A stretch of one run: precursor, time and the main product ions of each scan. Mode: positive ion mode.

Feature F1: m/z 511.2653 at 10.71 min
# >50%
70.0669
# 15-50%
72.0825 / 86.0983 / 116.0727 / 229.1581 / 230.1169
# <15%
71.0702 / 110.0733 / 120.0828 / 136.0779 / 155.0839 / 169.1362 / 173.1312 / 183.1521 / 201.1265 / 215.1423 / 217.1369 / 244.1327

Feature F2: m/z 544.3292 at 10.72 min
# >50%
70.0669
# 15-50%
72.0825 / 86.0983 / 116.0727 / 229.1581
# <15%
71.0702 / 110.0733 / 120.0829 / 136.0779 / 155.0839 / 169.1362 / 173.1313 / 183.1521 / 201.1265 / 215.1423 / 217.1369 / 230.1170 / 244.1327

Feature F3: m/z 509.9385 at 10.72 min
# >50%
70.0669
# 15-50%
72.0825 / 86.0983 / 116.0727 / 229.1581 / 230.1169
# <15%
71.0702 / 110.0733 / 120.0829 / 136.0778 / 155.0839 / 169.1362 / 173.1312 / 183.1521 / 201.1265 / 215.1423 / 217.1369 / 244.1327

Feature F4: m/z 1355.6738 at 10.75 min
# >50%
229.1588 / 440.2581
# 15-50%
120.0832 / 155.0844 / 167.0846 / 169.1367 / 183.1526 / 212.1068 / 217.1375 / 230.1176 / 245.1327 / 337.2293 / 365.2246 / 383.2355 / 428.2215 / 534.2290 / 594.3350 / 627.3613

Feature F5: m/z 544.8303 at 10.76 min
# >50%
70.0670
# 15-50%
72.0826 / 86.0984 / 229.1584
# <15%
71.0703 / 110.0734 / 116.0728 / 120.0830 / 136.0780 / 155.0841 / 169.1364 / 173.1314 / 183.1523 / 201.1268 / 215.1425 / 217.1371 / 230.1172 / 244.1330

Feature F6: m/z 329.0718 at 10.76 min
# >50%
70.0670 / 229.1584
# 15-50%
72.0826 / 86.0984 / 116.0728 / 230.1173 / 244.1330
# <15%
120.0830 / 136.0780 / 173.1314 / 183.1524 / 201.1268 / 215.1426 / 227.1064 / 230.1619 / 245.1171 / 245.1333 / 300.1964

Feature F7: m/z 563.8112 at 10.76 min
# >50%
70.0669
# 15-50%
72.0825 / 86.0983 / 229.1581
# <15%
71.0702 / 110.0733 / 116.0727 / 120.0829 / 136.0779 / 155.0839 / 169.1362 / 173.1312 / 183.1521 / 201.1265 / 215.1423 / 217.1368 / 230.1170 / 244.1327

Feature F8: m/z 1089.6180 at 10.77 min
# >50%
229.1586 / 383.2352
# 15-50%
86.0984 / 110.0735 / 120.0831 / 136.0781 / 155.0842 / 183.1525 / 211.1114 / 217.1373 / 226.1225 / 233.1324 / 244.1332 / 245.1327 / 337.2290 / 365.2243 / 428.2210 / 440.2576

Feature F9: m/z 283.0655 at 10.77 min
# >50%
70.0670 / 116.0729 / 229.1585
# 15-50%
72.0826 / 86.0984 / 230.1174 / 244.1332
# <15%
120.0831 / 132.1043 / 136.0781 / 173.1315 / 183.1525 / 201.1269 / 215.1427 / 230.1620 / 245.1173 / 245.1337 / 263.1434

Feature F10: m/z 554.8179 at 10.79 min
# >50%
70.0669
# 15-50%
72.0825 / 86.0983 / 229.1580
# <15%
71.0702 / 110.0733 / 116.0726 / 120.0828 / 136.0778 / 155.0839 / 169.1362 / 173.1312 / 183.1521 / 201.1265 / 215.1422 / 217.1368 / 230.1169 / 244.1327

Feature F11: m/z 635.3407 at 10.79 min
# >50%
70.0669
# 15-50%
72.0826 / 86.0983 / 229.1583
# <15%
71.0703 / 84.0463 / 110.0734 / 116.0728 / 120.0830 / 136.0780 / 155.0840 / 169.1363 / 183.1522 / 211.1475 / 215.1425 / 217.1370 / 230.1171 / 244.1329

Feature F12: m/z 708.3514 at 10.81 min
# >50%
70.0669
# 15-50%
86.0983 / 229.1582
# <15%
71.0702 / 72.0825 / 84.0463 / 110.0733 / 116.0727 / 120.0829 / 136.0779 / 155.0840 / 169.1363 / 183.1522 / 197.1317 / 215.1424 / 217.1370 / 230.1170 / 244.1328

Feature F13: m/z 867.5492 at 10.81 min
# >50%
70.0669
# 15-50%
86.0983 / 229.1583
# <15%
72.0826 / 110.0734 / 120.0830 / 136.0780 / 155.0841 / 169.1364 / 183.1523 / 211.1476 / 215.1425 / 217.1370 / 226.1222 / 230.1172 / 244.1330 / 245.1327 / 383.2347

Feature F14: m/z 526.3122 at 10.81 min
# >50%
70.0669
# 15-50%
72.0825 / 86.0982 / 116.0726 / 229.1580
# <15%
110.0732 / 120.0828 / 136.0778 / 155.0838 / 169.1361 / 173.1311 / 183.1520 / 201.1264 / 215.1422 / 217.1368 / 230.1168 / 244.1326 / 383.2339

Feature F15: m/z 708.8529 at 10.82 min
# >50%
70.0669
# 15-50%
86.0983 / 229.1581
# <15%
71.0702 / 72.0825 / 84.0462 / 110.0733 / 116.0727 / 120.0829 / 136.0779 / 155.0839 / 169.1362 / 183.1521 / 215.1423 / 217.1369 / 226.1220 / 230.1169 / 244.1327

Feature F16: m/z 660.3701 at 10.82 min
# >50%
70.0669
# 15-50%
72.0825 / 86.0983 / 229.1582
# <15%
71.0702 / 84.0462 / 110.0733 / 116.0727 / 120.0829 / 136.0779 / 155.0840 / 169.1363 / 183.1522 / 211.1474 / 215.1424 / 217.1369 / 230.1170 / 244.1328

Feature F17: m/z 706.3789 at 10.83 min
# >50%
70.0669
# 15-50%
86.0983
# <15%
71.0702 / 72.0825 / 84.0463 / 110.0733 / 116.0727 / 120.0829 / 136.0779 / 155.0840 / 169.1363 / 183.1522 / 197.1316 / 215.1424 / 217.1369 / 229.1582 / 230.1170 / 244.1328

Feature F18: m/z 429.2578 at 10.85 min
# >50%
70.0669
# 15-50%
72.0825 / 86.0983 / 116.0726 / 229.1581 / 230.1169 / 255.1165
# <15%
120.0828 / 136.0779 / 173.1312 / 183.1521 / 201.1265 / 215.1423 / 227.1213 / 244.1327 / 283.1117 / 344.1863 / 383.2341

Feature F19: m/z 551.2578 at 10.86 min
# >50%
70.0668
# 15-50%
72.0824 / 86.0982 / 229.1579
# <15%
71.0701 / 110.0732 / 116.0725 / 120.0827 / 136.0777 / 155.0838 / 173.1311 / 183.1519 / 201.1263 / 217.1366 / 227.1211 / 230.1167 / 244.1325 / 255.1163

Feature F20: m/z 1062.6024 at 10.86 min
# >50%
229.1584 / 383.2350
# 15-50%
86.0984 / 110.0734 / 120.0831 / 136.0780 / 155.0841 / 183.1524 / 201.1268 / 217.1372 / 226.1224 / 233.1323 / 244.1331 / 245.1326 / 286.1807 / 337.2287 / 365.2240 / 627.3602

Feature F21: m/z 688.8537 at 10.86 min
# >50%
70.0669
# 15-50%
86.0983
# <15%
71.0702 / 72.0825 / 84.0463 / 110.0733 / 116.0727 / 120.0829 / 136.0779 / 155.0840 / 169.1363 / 183.1522 / 197.1316 / 217.1369 / 227.1062 / 229.1581 / 230.1170 / 244.1328

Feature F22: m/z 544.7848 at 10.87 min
# >50%
70.0668
# 15-50%
72.0825 / 86.0982 / 229.1580
# <15%
71.0702 / 116.0726 / 120.0828 / 136.0778 / 155.0838 / 169.1362 / 173.1312 / 183.1521 / 201.1264 / 227.1212 / 230.1168 / 244.1326 / 255.1163 / 283.1116

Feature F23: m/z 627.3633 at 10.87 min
# >50%
70.0669
# 15-50%
72.0825 / 86.0983
# <15%
71.0702 / 110.0733 / 116.0727 / 120.0829 / 127.0887 / 136.0779 / 155.0839 / 169.1362 / 173.1312 / 183.1521 / 201.1265 / 217.1368 / 229.1581 / 230.1169 / 244.1327

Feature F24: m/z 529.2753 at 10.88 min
# >50%
70.0668
# 15-50%
72.0824 / 86.0982 / 173.1310 / 229.1578
# <15%
116.0725 / 120.0827 / 136.0777 / 155.0837 / 183.1519 / 201.1263 / 217.1366 / 227.1210 / 230.1167 / 244.1324 / 255.1162 / 344.1858 / 383.2336

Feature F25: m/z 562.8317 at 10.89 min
# >50%
70.0669
# 15-50%
72.0825 / 86.0983
# <15%
71.0702 / 116.0727 / 120.0829 / 127.0887 / 136.0779 / 155.0839 / 169.1362 / 173.1312 / 183.1521 / 201.1264 / 229.1579 / 230.1167 / 244.1326 / 344.1849 / 383.2320

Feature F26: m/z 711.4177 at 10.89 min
# >50%
70.0668
# 15-50%
86.0982
# <15%
71.0702 / 72.0825 / 84.0462 / 120.0828 / 136.0778 / 155.0839 / 169.1361 / 183.1520 / 197.1315 / 199.1108 / 217.1367 / 227.1060 / 229.1580 / 230.1168 / 344.1861 / 383.2338

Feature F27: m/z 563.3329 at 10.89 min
# >50%
70.0668
# 15-50%
72.0824 / 86.0982 / 229.1578
# <15%
71.0701 / 116.0725 / 120.0827 / 136.0777 / 155.0837 / 173.1310 / 183.1519 / 201.1263 / 217.1366 / 227.1057 / 230.1166 / 244.1324 / 344.1857 / 383.2334

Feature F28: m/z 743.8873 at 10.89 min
# >50%
70.0669
# 15-50%
86.0983
# <15%
71.0702 / 72.0825 / 84.0462 / 120.0828 / 136.0778 / 169.1362 / 183.1521 / 197.1315 / 199.1108 / 217.1368 / 227.1060 / 229.1580 / 230.1168 / 244.1327 / 344.1862 / 383.2341

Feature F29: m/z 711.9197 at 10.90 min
# >50%
70.0669
# 15-50%
86.0983
# <15%
71.0702 / 72.0825 / 84.0462 / 120.0828 / 136.0778 / 155.0839 / 169.1362 / 183.1521 / 197.1315 / 199.1108 / 217.1368 / 227.1060 / 229.1580 / 230.1168 / 344.1860 / 383.2339

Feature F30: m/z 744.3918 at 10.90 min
# >50%
70.0668
# 15-50%
86.0982
# <15%
72.0824 / 84.0462 / 120.0828 / 136.0778 / 155.0838 / 169.1361 / 183.1520 / 197.1314 / 199.1107 / 217.1367 / 227.1059 / 229.1579 / 230.1167 / 244.1326 / 344.1861 / 383.2339

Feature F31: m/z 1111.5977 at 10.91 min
# >50%
229.1583 / 383.2346
# 15-50%
86.0983 / 120.0830 / 136.0779 / 155.0840 / 173.1313 / 183.1522 / 201.1266 / 217.1370 / 245.1322 / 286.1805 / 300.1964 / 337.2285 / 384.2379 / 627.3595
# <15%
127.0888 / 226.1222

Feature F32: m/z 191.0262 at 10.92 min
# >50%
70.0669 / 98.9774 / 116.0728 / 116.9881
# 15-50%
72.0826 / 86.0983 / 173.1314
# <15%
56.9665 / 118.0884 / 119.0211 / 120.0830 / 132.1042 / 133.0368 / 134.9987 / 136.0779 / 149.0258 / 166.0890 / 181.1001

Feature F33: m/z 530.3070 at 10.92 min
# >50%
70.0667
# 15-50%
72.0823 / 86.0981 / 173.1309 / 201.1261 / 229.1576
# <15%
71.0701 / 116.0724 / 120.0826 / 136.0776 / 155.0836 / 183.1517 / 217.1364 / 227.1056 / 230.1164 / 244.1322 / 344.1854 / 383.2331

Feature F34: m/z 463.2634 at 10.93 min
# >50%
70.0668
# 15-50%
72.0824 / 86.0982 / 173.1310 / 201.1263 / 229.1578
# <15%
116.0725 / 120.0827 / 136.0777 / 155.0837 / 183.1519 / 217.1366 / 227.1058 / 230.1166 / 244.1324 / 300.1956 / 344.1858 / 383.2335

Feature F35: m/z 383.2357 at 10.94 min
# >50%
70.0669 / 229.1579
# 15-50%
72.0825 / 86.0982 / 116.0726 / 173.1311 / 201.1264 / 230.1168 / 300.1958 / 383.2338
# <15%
120.0828 / 136.0778 / 155.0838 / 215.1422 / 230.1614 / 244.1326 / 286.1800 / 344.1861

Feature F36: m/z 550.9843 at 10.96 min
# >50%
70.0668
# 15-50%
72.0824 / 86.0981 / 173.1309 / 229.1577
# <15%
71.0701 / 116.0725 / 120.0827 / 136.0776 / 155.0837 / 183.1518 / 201.1262 / 217.1365 / 227.1057 / 230.1165 / 244.1323 / 344.1856 / 383.2333

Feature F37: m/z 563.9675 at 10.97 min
# >50%
70.0668
# 15-50%
72.0824 / 86.0982 / 173.1310 / 229.1578
# <15%
116.0725 / 120.0827 / 136.0777 / 155.0837 / 169.1360 / 183.1519 / 201.1262 / 217.1366 / 227.1058 / 230.1166 / 244.1324 / 344.1858 / 383.2334

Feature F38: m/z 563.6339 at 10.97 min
# >50%
70.0669
# 15-50%
72.0826 / 86.0983 / 229.1582
# <15%
71.0703 / 116.0727 / 120.0829 / 136.0779 / 155.0840 / 169.1363 / 173.1313 / 183.1522 / 201.1266 / 217.1369 / 227.1061 / 230.1170 / 344.1858 / 383.2329

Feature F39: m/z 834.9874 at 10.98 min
# >50%
70.0669
# 15-50%
229.1582
# <15%
72.0825 / 84.0463 / 86.0983 / 120.0829 / 136.0779 / 155.0840 / 169.1363 / 183.1522 / 197.1317 / 199.1110 / 217.1369 / 227.1062 / 230.1170 / 245.1323 / 344.1865 / 383.2344

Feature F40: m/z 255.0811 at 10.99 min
# >50%
70.0670 / 116.0728 / 229.1584
# 15-50%
72.0826 / 86.0984 / 120.0830 / 173.1315 / 201.1268 / 227.0853 / 230.1173 / 244.1331 / 255.0806
# <15%
118.0885 / 136.0780 / 215.1426 / 227.1062 / 230.1620 / 245.1172

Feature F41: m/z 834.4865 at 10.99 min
# >50%
70.0669
# 15-50%
229.1582
# <15%
72.0825 / 84.0463 / 86.0983 / 120.0829 / 136.0779 / 155.0840 / 169.1363 / 183.1522 / 197.1317 / 217.1370 / 227.1062 / 230.1171 / 244.1329 / 245.1324 / 344.1866 / 383.2345

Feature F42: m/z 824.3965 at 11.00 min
# >50%
70.0669
# 15-50%
86.0983 / 229.1582
# <15%
72.0826 / 84.0463 / 110.0734 / 120.0829 / 136.0779 / 155.0840 / 169.1363 / 183.1522 / 197.1317 / 217.1369 / 227.1062 / 230.1171 / 244.1329 / 245.1324 / 383.2345

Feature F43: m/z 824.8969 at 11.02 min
# >50%
70.0669
# 15-50%
229.1583
# <15%
71.0703 / 72.0826 / 84.0463 / 86.0983 / 110.0734 / 120.0830 / 136.0780 / 155.0841 / 169.1363 / 183.1523 / 197.1317 / 215.1425 / 217.1370 / 226.1222 / 230.1172 / 244.1329

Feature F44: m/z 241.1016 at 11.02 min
# >50%
70.0670 / 229.1587
# 15-50%
72.0827 / 86.0985 / 116.0729 / 120.0832 / 201.1270 / 227.0855 / 230.1175
# <15%
118.0886 / 136.0781 / 173.1317 / 211.1478 / 215.1428 / 223.1116 / 230.1622 / 231.1212 / 235.1481

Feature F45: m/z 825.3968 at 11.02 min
# >50%
70.0669
# 15-50%
169.1363 / 229.1582
# <15%
71.0702 / 72.0825 / 84.0463 / 86.0983 / 110.0733 / 120.0829 / 136.0779 / 155.0840 / 183.1522 / 197.1316 / 211.1475 / 217.1369 / 226.1221 / 230.1171 / 244.1329

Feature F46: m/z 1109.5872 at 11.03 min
# >50%
155.0842 / 183.1524 / 229.1586 / 383.2352
# 15-50%
86.0984 / 110.0735 / 120.0831 / 136.0781 / 201.1269 / 211.1477 / 217.1373 / 226.1225 / 230.1174 / 244.1332 / 245.1327 / 337.2289 / 365.2242 / 627.3603

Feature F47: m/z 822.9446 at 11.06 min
# >50%
70.0669
# 15-50%
169.1362 / 229.1580
# <15%
71.0702 / 72.0825 / 84.0462 / 86.0982 / 110.0733 / 120.0828 / 127.0887 / 136.0778 / 155.0839 / 183.1521 / 197.1315 / 217.1368 / 230.1169 / 244.1327 / 338.1393

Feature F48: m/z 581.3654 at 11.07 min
# >50%
70.0668
# 15-50%
86.0982 / 169.1360 / 229.1579
# <15%
71.0701 / 72.0824 / 116.0726 / 120.0828 / 136.0777 / 155.0838 / 183.1520 / 197.1314 / 215.1421 / 230.1167 / 230.1614 / 244.1325 / 338.1391 / 437.2086

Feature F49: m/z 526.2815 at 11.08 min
# >50%
70.0669
# 15-50%
72.0826 / 86.0983 / 169.1363 / 229.1582
# <15%
71.0703 / 84.0463 / 110.0734 / 116.0727 / 120.0830 / 136.0780 / 183.1523 / 197.1317 / 215.1424 / 230.1171 / 230.1618 / 244.1329 / 437.2086

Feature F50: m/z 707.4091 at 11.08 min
# >50%
70.0669
# 15-50%
86.0983 / 169.1363
# <15%
71.0703 / 72.0825 / 84.0463 / 110.0734 / 116.0727 / 120.0829 / 136.0779 / 155.0840 / 183.1522 / 197.1317 / 217.1369 / 229.1582 / 230.1170 / 244.1329

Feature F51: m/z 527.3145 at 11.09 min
# >50%
70.0669
# 15-50%
72.0825 / 86.0983 / 169.1362 / 229.1581
# <15%
71.0702 / 116.0726 / 120.0828 / 136.0779 / 155.0839 / 183.1521 / 197.1316 / 215.1423 / 230.1169 / 230.1616 / 244.1327 / 245.1169 / 437.2089

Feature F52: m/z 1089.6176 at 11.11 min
# >50%
86.0985 / 120.0832 / 155.0843 / 183.1526 / 217.1374 / 226.1226 / 229.1587 / 244.1334 / 337.2291 / 365.2245
# 15-50%
110.0736 / 136.0782 / 169.1366 / 211.1479 / 230.1175 / 245.1329 / 428.2212 / 594.3347

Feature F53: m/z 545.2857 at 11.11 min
# >50%
70.0669
# 15-50%
72.0825 / 86.0983 / 229.1582
# <15%
71.0702 / 84.0462 / 110.0734 / 116.0727 / 120.0829 / 136.0779 / 155.0840 / 169.1363 / 183.1522 / 197.1317 / 215.1424 / 230.1171 / 244.1328 / 245.1168

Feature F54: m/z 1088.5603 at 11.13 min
# >50%
86.0984 / 120.0831 / 155.0842 / 183.1525 / 217.1373 / 226.1225 / 229.1586 / 244.1333 / 337.2290 / 365.2243
# 15-50%
136.0781 / 211.1114 / 211.1478 / 230.1174 / 245.1175 / 245.1328 / 428.2212 / 594.3342

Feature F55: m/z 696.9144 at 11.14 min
# >50%
70.0669
# 15-50%
72.0825 / 86.0983
# <15%
71.0702 / 84.0463 / 110.0733 / 116.0727 / 120.0829 / 136.0779 / 155.0840 / 169.1362 / 183.1522 / 197.1316 / 217.1369 / 229.1582 / 230.1170 / 244.1328 / 245.1168

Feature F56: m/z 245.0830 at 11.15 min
# >50%
70.0670 / 116.0729 / 229.1587 / 230.1175
# 15-50%
72.0827 / 86.0985 / 215.1428
# <15%
118.0886 / 120.0831 / 136.0781 / 149.0260 / 201.1269 / 211.1478 / 213.1271 / 213.1635 / 230.1622 / 231.1212 / 235.1481

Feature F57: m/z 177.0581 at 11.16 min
# >50%
98.9775 / 116.9882
# 15-50%
70.0670 / 116.0729 / 134.9989 / 149.0260
# <15%
56.9665 / 72.0827 / 86.0984 / 101.0105 / 118.0885 / 119.0212 / 120.0831 / 121.0307 / 133.0370 / 136.0781 / 150.0293 / 163.0418

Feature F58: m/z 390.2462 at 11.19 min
# >50%
70.0670
# 15-50%
72.0826 / 86.0984 / 116.0728 / 229.1584 / 230.1173 / 244.1331 / 245.1172
# <15%
71.0703 / 110.0734 / 120.0830 / 136.0780 / 183.1524 / 215.1426 / 263.1432 / 344.1868 / 360.1973 / 383.2346

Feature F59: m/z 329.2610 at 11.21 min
# >50%
70.0670 / 229.1585 / 230.1174
# 15-50%
72.0826 / 86.0984 / 116.0729 / 215.1427 / 244.1332 / 245.1173
# <15%
120.0831 / 136.0781 / 183.1524 / 211.1477 / 230.1620 / 231.1210 / 235.1480 / 245.1330 / 263.1433

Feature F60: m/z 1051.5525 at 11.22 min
# >50%
86.0984 / 120.0831 / 155.0841 / 183.1524 / 217.1372 / 226.1224 / 229.1585 / 245.1173 / 337.2288
# 15-50%
110.0735 / 126.0573 / 136.0781 / 211.1477 / 230.1173 / 244.1331 / 245.1326 / 360.1975 / 383.2350

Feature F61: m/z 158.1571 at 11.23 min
# >50%
98.9775
# 15-50%
116.0730 / 116.9882
# <15%
56.9666 / 70.0670 / 72.0827 / 86.0985 / 99.9809 / 101.0105 / 102.0935 / 102.9704 / 118.0886 / 119.0213 / 120.0831 / 133.0370 / 134.9989 / 149.0260 / 158.1568

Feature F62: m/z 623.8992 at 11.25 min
# >50%
70.0669
# 15-50%
72.0825 / 86.0983
# <15%
71.0702 / 84.0463 / 110.0733 / 116.0727 / 120.0829 / 136.0779 / 155.0840 / 183.1522 / 215.1424 / 217.1370 / 229.1582 / 230.1171 / 244.1329 / 245.1170 / 360.1969

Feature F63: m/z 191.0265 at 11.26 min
# >50%
98.9775 / 116.9882
# 15-50%
70.0670 / 86.0985 / 116.0729 / 134.9989
# <15%
56.9666 / 72.0827 / 118.0885 / 119.0212 / 120.0831 / 133.0370 / 136.0781 / 149.0260 / 158.1568 / 166.0892 / 177.0102 / 181.1003

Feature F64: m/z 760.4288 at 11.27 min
# >50%
70.0669
# 15-50%
86.0983
# <15%
71.0703 / 72.0826 / 84.0463 / 110.0734 / 120.0830 / 136.0779 / 155.0840 / 183.1522 / 211.1475 / 215.1425 / 217.1370 / 226.1222 / 229.1583 / 230.1171 / 244.1329 / 245.1169

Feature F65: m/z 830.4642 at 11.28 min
# >50%
70.0670
# 15-50%
86.0983
# <15%
72.0826 / 84.0463 / 110.0734 / 120.0830 / 136.0780 / 155.0841 / 169.1364 / 183.1523 / 215.1425 / 217.1371 / 226.1222 / 229.1583 / 230.1172 / 244.1330 / 245.1170 / 360.1972

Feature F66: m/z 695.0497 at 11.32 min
# >50%
70.0669
# 15-50%
72.0826 / 86.0983
# <15%
71.0703 / 84.0463 / 110.0734 / 116.0727 / 120.0830 / 136.0779 / 155.0840 / 183.1522 / 215.1424 / 217.1370 / 229.1582 / 230.1171 / 244.1329 / 245.1169 / 360.1970

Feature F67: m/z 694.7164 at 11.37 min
# >50%
70.0669
# 15-50%
72.0825 / 86.0983
# <15%
71.0702 / 84.0463 / 110.0733 / 116.0727 / 120.0829 / 136.0779 / 183.1522 / 215.1424 / 217.1370 / 226.1221 / 229.1582 / 230.1171 / 244.1329 / 245.1169 / 360.1969

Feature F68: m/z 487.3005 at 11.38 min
# >50%
70.0670
# 15-50%
72.0826 / 86.0984 / 229.1584 / 230.1172 / 245.1172
# <15%
71.0703 / 110.0734 / 116.0728 / 120.0830 / 136.0780 / 183.1523 / 200.1427 / 215.1425 / 244.1330 / 263.1431 / 344.1868 / 360.1971

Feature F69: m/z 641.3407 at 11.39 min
# >50%
70.0669
# 15-50%
72.0825 / 86.0983 / 245.1169
# <15%
71.0702 / 110.0733 / 116.0727 / 120.0829 / 136.0779 / 183.1522 / 215.1424 / 217.1369 / 226.1221 / 229.1582 / 230.1171 / 244.1329 / 263.1430 / 360.1969

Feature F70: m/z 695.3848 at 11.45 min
# >50%
70.0669
# 15-50%
72.0825 / 86.0983 / 245.1170
# <15%
71.0702 / 84.0462 / 110.0733 / 120.0829 / 136.0779 / 183.1521 / 215.1423 / 217.1369 / 226.1220 / 229.1581 / 230.1170 / 244.1328 / 263.1429 / 360.1967

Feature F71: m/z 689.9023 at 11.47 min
# >50%
70.0669
# 15-50%
72.0825 / 86.0983 / 245.1171
# <15%
71.0702 / 84.0463 / 110.0733 / 116.0727 / 120.0829 / 136.0779 / 183.1522 / 215.1424 / 217.1369 / 229.1582 / 230.1171 / 244.1328 / 263.1430 / 360.1968

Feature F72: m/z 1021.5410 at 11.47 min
# >50%
86.0984 / 120.0830 / 183.1523 / 245.1172
# 15-50%
72.0826 / 84.0463 / 126.0572 / 155.0841 / 197.1318 / 217.1371 / 226.1223 / 227.1064 / 229.1584 / 230.1172 / 245.1322 / 263.1432 / 360.1974 / 583.3328

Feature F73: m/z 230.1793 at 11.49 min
# >50%
70.0670 / 86.0985 / 116.0729
# 15-50%
72.0827 / 98.9775 / 116.9882 / 120.0831 / 200.1430 / 215.1428 / 228.1382
# <15%
118.0886 / 132.1043 / 136.0781 / 149.0260 / 166.0892 / 201.1269 / 211.1478 / 227.1068

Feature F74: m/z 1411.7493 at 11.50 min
# >50%
155.0842 / 183.1525 / 337.2290 / 365.2244 / 594.3344
# 15-50%
120.0831 / 217.1373 / 226.1225 / 230.1174 / 245.1175 / 245.1327 / 252.1385 / 340.1672 / 583.3334 / 595.3373 / 609.3497 / 827.4431 / 838.4590

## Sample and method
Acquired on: Q Exactive
Preparation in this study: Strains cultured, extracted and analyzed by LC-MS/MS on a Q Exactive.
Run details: run type: pooled QC
Project: Tiny Earth JGI strains Batch 1
Tags: Tiny Earth, JGI, Antibiotic Discovery
